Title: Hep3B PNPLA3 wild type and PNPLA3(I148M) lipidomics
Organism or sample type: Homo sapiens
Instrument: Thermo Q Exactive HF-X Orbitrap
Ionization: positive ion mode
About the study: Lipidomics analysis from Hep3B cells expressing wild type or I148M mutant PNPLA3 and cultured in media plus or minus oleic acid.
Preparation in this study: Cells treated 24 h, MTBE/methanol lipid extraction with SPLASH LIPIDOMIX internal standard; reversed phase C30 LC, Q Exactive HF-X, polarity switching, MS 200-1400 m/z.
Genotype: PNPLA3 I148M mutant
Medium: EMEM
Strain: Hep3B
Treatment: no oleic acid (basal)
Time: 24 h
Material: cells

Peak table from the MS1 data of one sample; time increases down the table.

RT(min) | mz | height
18.24 | 217.1046 | 7.5e5
18.24 | 1276.3537 | 7.1e5
18.29 | 646.6501 | 1.8e6
18.29 | 788.6754 | 6.6e5
18.30 | 664.6613 | 2.4e6
18.32 | 1414.9747 | 6.3e6
18.32 | 1464.9903 | 1.8e6
18.33 | 1397.9485 | 9.0e5
18.33 | 1419.9273 | 7.8e5
18.35 | 696.6505 | 1.1e6
18.37 | 712.6448 | 1.5e6
18.37 | 722.6657 | 1.3e6
18.37 | 727.6199 | 7.1e5
18.38 | 652.6601 | 1.5e6
18.38 | 743.6141 | 5.9e5
18.40 | 738.6607 | 1.9e6
18.40 | 890.7228 | 1.2e6
18.41 | 940.7388 | 4.8e6
18.41 | 945.6948 | 1.3e6
18.41 | 898.7249 | 8.7e5
18.43 | 662.6811 | 1.7e6
18.43 | 865.7110 | 1.2e6
18.43 | 864.7066 | 1.2e6
18.43 | 1445.9414 | 1.0e6
18.43 | 684.6620 | 4.8e5
18.44 | 1423.9632 | 1.3e6
18.44 | 971.7100 | 9.1e5
18.44 | 1032.8198 | 6.5e5
18.44 | 994.7720 | 4.9e5
18.44 | 687.5715 | 4.8e5
18.46 | 1491.0061 | 2.3e6
18.47 | 966.7543 | 3.6e6
18.47 | 369.3515 | 2.2e6
18.47 | 1058.8359 | 1.3e6
18.49 | 830.6981 | 9.9e5
18.49 | 605.5497 | 4.8e5
18.50 | 844.6818 | 7.6e5
18.50 | 819.6466 | 6.5e5
18.52 | 814.6917 | 2.8e6
18.52 | 887.6890 | 1.7e6
18.52 | 903.6620 | 1.6e6
18.52 | 1402.9759 | 1.1e6
18.52 | 909.7431 | 7.6e5
18.52 | 696.6504 | 7.3e5
18.52 | 670.6340 | 7.3e5
18.52 | 599.5031 | 7.1e5
18.52 | 899.7286 | 5.5e5
18.53 | 1470.0177 | 1.7e6
18.53 | 804.6828 | 1.4e6
18.53 | 1449.9798 | 1.4e6
18.53 | 908.7912 | 1.4e6
18.53 | 864.7635 | 5.8e5
18.55 | 383.3307 | 4.4e6
18.55 | 992.7696 | 1.6e6
18.55 | 1471.9579 | 8.3e5
18.55 | 1351.3724 | 7.7e5
18.56 | 1350.3736 | 4.9e5
18.59 | 764.6760 | 2.4e6
18.59 | 1428.9898 | 1.9e6
18.59 | 658.6471 | 1.5e6
18.59 | 680.7032 | 1.3e6
18.61 | 769.6311 | 7.4e5
18.62 | 1365.9628 | 5.1e5
18.65 | 916.7389 | 3.3e6
18.65 | 921.6952 | 9.8e5
18.65 | 367.3357 | 5.9e5
18.67 | 1390.9752 | 3.4e6
18.67 | 722.7129 | 3.0e6
18.67 | 872.7114 | 2.8e6
18.67 | 846.6963 | 2.1e6
18.67 | 716.6307 | 9.2e5
18.67 | 1373.9491 | 6.7e5
18.67 | 1364.9597 | 6.6e5
18.67 | 642.6543 | 6.2e5
18.68 | 942.7545 | 5.4e6
18.68 | 1455.0058 | 1.9e6
18.68 | 947.7098 | 1.3e6
18.68 | 1517.0220 | 1.1e6
18.68 | 890.7230 | 7.7e5
18.68 | 963.6836 | 5.0e5
18.71 | 1393.9846 | 4.8e5
18.73 | 369.3514 | 3.2e6
18.73 | 1421.9422 | 1.2e6
18.73 | 941.8037 | 7.5e5
18.73 | 737.5832 | 6.0e5
18.74 | 871.6782 | 5.1e6
18.74 | 790.6917 | 3.8e6
18.74 | 1399.9641 | 2.2e6
18.74 | 887.6516 | 1.8e6
18.74 | 967.8193 | 1.3e6
18.74 | 726.6598 | 9.0e5
18.74 | 730.6147 | 8.8e5
18.74 | 795.6468 | 8.4e5
18.74 | 663.5705 | 7.7e5
18.74 | 731.6160 | 7.2e5
18.74 | 295.2266 | 5.5e5
18.74 | 735.5696 | 5.2e5
18.74 | 547.4720 | 4.9e5
18.76 | 845.6625 | 5.6e6
18.76 | 861.6367 | 2.1e6
18.76 | 896.7354 | 8.7e5
18.76 | 521.4563 | 6.7e5
18.76 | 495.4406 | 5.5e5
18.77 | 954.7541 | 1.0e6
18.77 | 980.7703 | 7.6e5
18.77 | 214.4728 | 5.2e5
18.77 | 757.6292 | 4.7e5
18.79 | 752.6761 | 1.6e6
18.79 | 1519.0351 | 6.7e5
18.80 | 1493.0214 | 6.1e6
18.80 | 1425.9789 | 4.5e6
18.80 | 1447.9564 | 2.3e6
18.80 | 573.4872 | 8.5e5
18.80 | 776.7487 | 5.2e5
18.81 | 367.3357 | 1.3e6
18.81 | 602.5221 | 5.1e5
18.83 | 1476.9943 | 7.0e5
18.84 | 897.6937 | 3.2e6
18.84 | 913.6684 | 1.1e6
18.84 | 858.6937 | 1.0e6
18.84 | 1425.3922 | 6.2e5
18.84 | 948.7666 | 5.0e5
18.86 | 923.7098 | 2.0e6
18.86 | 828.7091 | 6.7e5
18.87 | 968.7703 | 6.5e6
18.87 | 995.7860 | 1.5e6
18.87 | 973.7264 | 1.1e6
18.89 | 947.7101 | 2.7e6
18.89 | 939.6832 | 7.3e5
18.90 | 1451.9946 | 3.8e6
18.90 | 1404.9899 | 1.3e6
18.90 | 601.5186 | 1.2e6
18.90 | 924.7134 | 1.2e6
18.90 | 963.6839 | 9.8e5
18.90 | 805.7138 | 7.0e5
18.92 | 1473.9710 | 1.9e6
18.92 | 599.5034 | 1.0e6
18.92 | 968.8236 | 7.8e5
18.93 | 854.7235 | 2.0e6
18.93 | 778.6915 | 1.8e6
18.93 | 650.6814 | 7.1e5
18.93 | 1481.0213 | 6.1e5
18.93 | 680.6914 | 5.5e5
18.95 | 1020.8016 | 6.1e5
18.95 | 1413.9791 | 5.2e5
18.95 | 656.5977 | 4.8e5
18.96 | 1431.0058 | 4.2e6
18.96 | 942.8084 | 6.7e5
18.96 | 892.7908 | 5.2e5
18.98 | 821.6627 | 2.2e6
18.99 | 896.7113 | 1.6e6
18.99 | 949.7239 | 1.2e6
18.99 | 930.7544 | 1.0e6
18.99 | 837.6371 | 7.7e5
18.99 | 940.8813 | 5.1e5
19.01 | 790.6917 | 3.0e6
19.01 | 847.6769 | 2.6e6
19.01 | 956.7698 | 1.4e6
19.01 | 866.7791 | 6.6e5
19.01 | 795.6474 | 6.4e5
19.01 | 907.7301 | 4.9e5
19.02 | 1495.0362 | 4.8e6
19.02 | 863.6509 | 8.0e5
19.02 | 1439.9951 | 5.7e5
19.04 | 692.6911 | 5.5e5
19.05 | 1457.0212 | 4.2e6
19.05 | 367.3357 | 1.8e6
19.05 | 1520.0408 | 7.0e5
19.05 | 1479.0125 | 5.2e5
19.07 | 799.6689 | 8.2e5
19.07 | 1367.9777 | 7.7e5
19.07 | 849.7362 | 6.3e5
19.07 | 297.2420 | 4.9e5
19.08 | 797.6620 | 5.6e6
19.08 | 495.4406 | 2.8e6
19.08 | 521.4563 | 2.3e6
19.08 | 787.6219 | 2.3e6
19.08 | 813.6363 | 1.6e6
19.08 | 822.7160 | 1.5e6
19.08 | 746.6327 | 1.4e6
19.08 | 467.4092 | 1.2e6
19.08 | 885.6949 | 1.1e6
19.08 | 859.6779 | 8.6e5
19.08 | 796.6996 | 8.4e5
19.08 | 911.7087 | 7.1e5
19.08 | 1375.9636 | 6.5e5
19.08 | 682.6159 | 5.0e5
19.10 | 854.7228 | 5.7e6
19.10 | 906.7541 | 5.0e6
19.10 | 383.3305 | 2.0e6
19.10 | 999.7408 | 2.0e6
19.10 | 520.5086 | 1.7e6
19.10 | 1021.7956 | 1.6e6
19.10 | 804.7114 | 1.4e6
19.10 | 523.4722 | 1.3e6
19.10 | 493.4247 | 1.2e6
19.10 | 1015.7138 | 1.0e6
19.10 | 724.6812 | 7.1e5
19.10 | 1521.0499 | 6.0e5
19.10 | 875.6547 | 5.6e5
